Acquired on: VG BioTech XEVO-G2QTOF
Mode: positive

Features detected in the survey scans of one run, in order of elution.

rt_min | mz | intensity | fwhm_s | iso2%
3.84 | 167.107 | 4.9e2 | 6 | -
3.87 | 606.274 | 7.4e2 | 5 | -
3.87 | 207.103 | 5.6e2 | 8 | -
3.87 | 189.090 | 4.6e2 | 9 | -
3.87 | 135.083 | 2.5e2 | 8 | -
3.87 | 127.076 | 1.4e2 | 12 | -
3.88 | 422.200 | 5.9e2 | 4 | -
3.88 | 625.379 | 5.2e2 | 5 | -
3.88 | 207.100 | 5.2e2 | 8 | -
3.88 | 541.211 | 4.5e2 | 6 | -
3.88 | 625.293 | 4.4e2 | 7 | -
3.88 | 130.965 | 2.5e2 | 10 | -
3.88 | 207.139 | 1.7e2 | 5 | -
3.88 | 182.982 | 1.7e2 | 8 | -
3.90 | 467.224 | 4.8e2 | 11 | -
3.90 | 485.248 | 2.9e2 | 7 | -
3.92 | 583.210 | 5.9e2 | 11 | -
3.94 | 774.265 | 7.4e2 | 7 | -
3.94 | 608.303 | 5.3e2 | 7 | -
3.94 | 626.294 | 5.0e2 | 8 | -
3.94 | 608.276 | 4.9e2 | 8 | -
3.94 | 1104.589 | 3.2e2 | 8 | -
3.94 | 514.146 | 2.6e2 | 5 | -
3.96 | 608.287 | 5.7e2 | 9 | -
3.96 | 609.289 | 3.7e2 | 7 | -
3.96 | 743.307 | 3.6e2 | 7 | -
3.96 | 467.240 | 2.4e2 | 11 | -
3.97 | 293.104 | 2.3e2 | 7 | -
3.97 | 234.022 | 2.3e2 | 5 | -
3.97 | 420.193 | 1.7e2 | 4 | -
4.00 | 606.279 | 5.0e2 | 7 | -
4.00 | 301.106 | 4.7e2 | 4 | -
4.00 | 1105.099 | 4.3e2 | 6 | -
4.00 | 182.080 | 4.1e2 | 9 | -
4.00 | 274.108 | 3.6e2 | 4 | -
4.00 | 321.147 | 3.4e2 | 5 | -
4.00 | 345.140 | 2.8e2 | 7 | -
4.00 | 1365.061 | 2.4e2 | 9 | -
4.00 | 207.066 | 1.7e2 | 9 | -
4.00 | 141.090 | 1.6e2 | 10 | -
4.00 | 185.080 | 1.4e2 | 4 | -
4.01 | 1104.355 | 7.6e2 | 8 | -
4.01 | 227.127 | 3.5e2 | 1 | -
4.01 | 188.070 | 2.6e2 | 5 | -
4.01 | 316.063 | 2.5e2 | 3 | -
4.01 | 1104.115 | 2.3e2 | 7 | -
4.01 | 138.054 | 1.7e2 | 9 | -
4.01 | 498.277 | 1.7e2 | 2 | -
4.02 | 801.431 | 2.4e2 | 2 | -
4.02 | 317.068 | 2.2e2 | 9 | -
4.02 | 169.976 | 2.1e2 | 35 | -
4.03 | 163.038 | 3.7e2 | 8 | -
4.03 | 186.956 | 1.5e2 | 9 | -
4.03 | 251.136 | 1.4e2 | 13 | -
4.03 | 219.099 | 3.1e2 | 2 | -
4.03 | 448.117 | 3.1e2 | 3 | -
4.03 | 423.294 | 2.8e2 | 2 | -
4.03 | 1364.379 | 1.7e2 | 8 | -
4.03 | 402.179 | 1.6e2 | 5 | -
4.04 | 688.264 | 4.8e2 | 6 | -
4.04 | 374.146 | 2.7e2 | 1 | -
4.04 | 1072.579 | 2.2e2 | 2 | -
4.04 | 359.209 | 2.2e2 | 2 | -
4.04 | 395.063 | 2.0e2 | 1 | -
4.04 | 622.269 | 2.0e2 | 3 | -
4.04 | 686.268 | 1.9e2 | 5 | -
4.04 | 424.293 | 1.8e2 | 2 | -
4.04 | 810.335 | 1.7e2 | 2 | -
4.04 | 143.039 | 1.5e2 | 18 | -
4.04 | 158.961 | 7.8e2 | 2 | -
4.04 | 339.108 | 2.4e2 | 14 | -
4.04 | 1072.332 | 1.5e2 | 11 | -
4.04 | 1104.345 | 6.9e2 | 1 | -
4.04 | 147.044 | 5.5e2 | 3 | -
4.04 | 441.297 | 4.8e2 | 7 | -
4.04 | 511.210 | 3.5e2 | 5 | -
4.04 | 116.069 | 3.1e2 | 1 | -
4.04 | 639.375 | 2.3e2 | 3 | -
4.04 | 884.349 | 1.7e2 | 8 | -
4.04 | 811.297 | 1.7e2 | 2 | -
4.05 | 1104.602 | 6.9e2 | 9 | -
4.05 | 459.304 | 6.4e2 | 1 | -
4.05 | 706.271 | 5.2e2 | 7 | -
4.05 | 226.182 | 4.0e2 | 2 | -
4.05 | 441.304 | 3.6e2 | 3 | -
4.05 | 130.007 | 2.0e2 | 7 | -
4.05 | 233.154 | 2.0e2 | 17 | -
4.05 | 139.073 | 1.9e2 | 1 | -
4.05 | 151.072 | 1.8e2 | 7 | -
4.05 | 503.259 | 1.6e2 | 2 | -
4.05 | 459.313 | 6.4e2 | 3 | -
4.05 | 753.346 | 3.1e2 | 2 | -
4.05 | 293.099 | 2.8e2 | 3 | -
4.05 | 492.183 | 2.6e2 | 4 | -
4.05 | 116.072 | 2.4e2 | 14 | -
4.05 | 403.198 | 1.7e2 | 2 | -
4.05 | 395.080 | 1.7e2 | 2 | -
4.05 | 130.012 | 1.3e2 | 2 | -
4.05 | 520.270 | 1.3e2 | 2 | -
4.06 | 409.293 | 3.1e2 | 1 | -
4.06 | 344.154 | 2.8e2 | 1 | -
4.06 | 583.210 | 2.7e2 | 3 | -
4.06 | 351.115 | 1.9e2 | 6 | -
4.06 | 173.130 | 1.4e2 | 4 | -
4.06 | 182.190 | 5.6e2 | 4 | -
4.06 | 231.049 | 4.7e2 | 2 | -
4.06 | 511.201 | 4.6e2 | 8 | -
4.06 | 358.201 | 3.3e2 | 6 | -
4.06 | 226.179 | 2.8e2 | 6 | -
4.06 | 351.097 | 2.4e2 | 3 | -
4.06 | 503.252 | 1.9e2 | 10 | -
4.06 | 654.257 | 1.8e2 | 9 | -
4.06 | 513.190 | 1.5e2 | 7 | -
4.06 | 197.116 | 1.4e2 | 8 | -
4.07 | 449.215 | 4.5e2 | 8 | -
4.07 | 431.208 | 3.5e2 | 8 | -
4.07 | 541.209 | 3.2e2 | 7 | -
4.07 | 217.157 | 2.2e2 | 8 | -
4.07 | 391.295 | 1.8e2 | 4 | -
4.07 | 102.011 | 1.8e2 | 8 | -
4.07 | 1105.368 | 1.6e2 | 8 | -
4.09 | 394.320 | 7.9e2 | 5 | -
4.09 | 557.372 | 3.3e2 | 6 | -
4.09 | 269.190 | 2.8e2 | 6 | -
4.09 | 409.303 | 2.4e2 | 5 | -
4.09 | 111.080 | 1.8e2 | 8 | -
4.09 | 601.230 | 1.6e2 | 6 | -
4.09 | 756.343 | 1.6e2 | 7 | -
4.11 | 753.326 | 9.4e2 | 6 | -
4.11 | 123.116 | 8.8e2 | 6 | -
4.11 | 347.256 | 7.7e2 | 5 | -
4.11 | 754.462 | 3.2e2 | 6 | -
4.11 | 110.020 | 2.9e2 | 19 | -
4.11 | 234.020 | 2.7e2 | 4 | -
4.11 | 159.118 | 2.0e2 | 7 | -
4.11 | 123.080 | 1.6e2 | 13 | -
4.15 | 237.185 | 5.2e2 | 12 | -
4.15 | 469.236 | 2.7e2 | 9 | -
4.15 | 182.984 | 1.7e2 | 8 | -
4.15 | 971.468 | 1.6e2 | 7 | -
4.15 | 301.178 | 1.6e2 | 7 | -
4.16 | 314.138 | 9.6e2 | 8 | -
4.16 | 219.174 | 8.9e2 | 33 | -
4.16 | 624.283 | 7.6e2 | 6 | -
4.16 | 203.179 | 6.3e2 | 6 | -
4.16 | 175.147 | 4.4e2 | 6 | -
4.16 | 315.134 | 3.2e2 | 6 | -
4.16 | 147.116 | 2.9e2 | 5 | -
4.16 | 109.100 | 1.4e2 | 6 | -
4.16 | 606.270 | 9.2e2 | 6 | -
4.16 | 590.273 | 3.1e2 | 8 | -
4.16 | 473.210 | 2.0e2 | 4 | -
4.16 | 151.076 | 1.6e2 | 4 | -
4.16 | 571.227 | 1.6e2 | 11 | -
4.18 | 515.185 | 2.3e2 | 3 | -
4.19 | 565.212 | 9.8e2 | 4 | -
4.19 | 592.284 | 2.2e2 | 3 | -
4.19 | 147.119 | 1.5e2 | 9 | -
4.20 | 638.371 | 4.6e2 | 4 | -
4.20 | 801.434 | 3.5e2 | 5 | -
4.20 | 600.332 | 3.4e2 | 3 | -
4.21 | 563.191 | 9.8e2 | 5 | -
4.21 | 441.293 | 8.6e2 | 7 | -
4.21 | 666.416 | 6.2e2 | 7 | -
4.21 | 344.153 | 4.7e2 | 8 | -
4.21 | 205.087 | 4.4e2 | 3 | -
4.21 | 567.228 | 2.6e2 | 5 | -
4.23 | 459.299 | 9.8e2 | 6 | -
4.23 | 133.100 | 1.6e2 | 8 | -
4.23 | 220.176 | 1.5e2 | 12 | -
4.23 | 819.241 | 1.5e2 | 8 | -
4.24 | 625.178 | 8.0e2 | 6 | -
4.24 | 145.049 | 6.4e2 | 6 | -
4.24 | 163.061 | 5.4e2 | 6 | -
4.24 | 127.039 | 4.4e2 | 7 | -
4.24 | 317.061 | 3.2e2 | 7 | -
4.24 | 163.043 | 2.7e2 | 6 | -
4.24 | 405.286 | 1.8e2 | 7 | -
4.24 | 623.268 | 1.8e2 | 9 | -
4.24 | 125.093 | 1.7e2 | 7 | -
4.24 | 127.113 | 1.4e2 | 8 | -
4.26 | 463.326 | 6.1e2 | 4 | -
4.26 | 167.068 | 5.0e2 | 7 | -
4.26 | 521.368 | 4.7e2 | 8 | -
4.26 | 603.357 | 4.1e2 | 8 | -
4.26 | 672.267 | 2.2e2 | 6 | -
4.26 | 405.271 | 2.0e2 | 10 | -
4.26 | 574.286 | 1.9e2 | 7 | -
4.26 | 1364.378 | 1.8e2 | 10 | -
4.29 | 485.249 | 5.1e2 | 8 | -
4.29 | 147.044 | 2.1e2 | 6 | -
4.29 | 573.372 | 1.6e2 | 7 | -
4.29 | 155.105 | 1.6e2 | 10 | -
4.31 | 421.276 | 9.4e2 | 6 | -
4.31 | 467.239 | 6.8e2 | 10 | -
4.31 | 139.075 | 6.7e2 | 6 | -
4.31 | 167.070 | 6.0e2 | 8 | -
4.31 | 485.243 | 3.1e2 | 14 | -
4.33 | 457.295 | 9.3e2 | 5 | -
4.33 | 135.116 | 2.6e2 | 11 | -
